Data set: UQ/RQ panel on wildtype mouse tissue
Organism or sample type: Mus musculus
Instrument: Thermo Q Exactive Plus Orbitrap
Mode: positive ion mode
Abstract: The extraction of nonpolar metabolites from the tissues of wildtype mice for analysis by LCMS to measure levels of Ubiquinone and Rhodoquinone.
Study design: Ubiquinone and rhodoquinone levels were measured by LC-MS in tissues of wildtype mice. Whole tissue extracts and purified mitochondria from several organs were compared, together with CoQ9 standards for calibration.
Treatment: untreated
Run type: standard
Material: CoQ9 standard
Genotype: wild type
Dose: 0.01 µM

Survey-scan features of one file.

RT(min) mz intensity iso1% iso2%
10.67 760.6 1.2e5 - -
10.68 786.6 1.5e5 - -
10.69 627.5 1.2e5 - -
10.70 663.5 6.3e4 - -
10.72 786.6 1.5e5 - -
10.72 760.6 1.1e5 - -
10.73 786.6 1.4e5 - -
10.74 663.5 6.1e4 - -
10.74 786.6 1.5e5 - -
10.74 760.6 1.2e5 - -
10.74 627.5 1.2e5 - -
10.75 627.5 1.1e5 - -
10.76 760.6 1.1e5 - -
10.78 760.6 1.1e5 48 -
10.78 786.6 1.6e5 - -
10.79 627.5 1.1e5 - -
10.80 760.6 1.0e5 49 -
10.80 663.5 5.7e4 - -
10.85 786.6 1.5e5 - -
10.86 786.6 1.4e5 - -
10.87 786.6 1.5e5 - -
10.88 663.5 5.9e4 61 -
10.90 627.5 1.1e5 - -
10.91 760.6 1.0e5 - -
10.94 663.5 5.9e4 - -
10.95 760.6 9.6e4 - -
10.97 786.6 1.2e5 - -
10.97 760.6 9.4e4 - -
10.99 786.6 1.2e5 - -
11.00 786.6 1.3e5 - -
11.06 760.6 1.0e5 - -
11.07 760.6 9.8e4 - -
11.07 786.6 1.3e5 - -
11.09 627.5 1.1e5 - -
11.09 786.6 1.4e5 - -
11.10 760.6 1.0e5 - -
11.10 663.5 6.1e4 - -
11.12 786.6 1.3e5 - -
11.13 663.5 5.7e4 - -
11.13 760.6 9.8e4 49 -
11.15 760.6 1.0e5 - -
11.16 760.6 1.0e5 - -
11.18 786.6 1.3e5 - -
11.18 627.5 1.2e5 - -
11.20 760.6 9.9e4 48 -
11.21 786.6 1.4e5 - -
11.25 786.6 1.3e5 - -
11.27 760.6 1.0e5 - -
11.29 627.5 1.0e5 - -
11.30 786.6 1.3e5 - -
11.32 663.5 6.0e4 - -
11.32 760.6 1.0e5 46 -
11.39 627.5 1.1e5 - -
11.39 663.5 6.3e4 - -
11.40 786.6 1.4e5 - -
11.40 760.6 9.2e4 - -
11.44 786.6 1.3e5 - -
11.46 760.6 9.9e4 - -
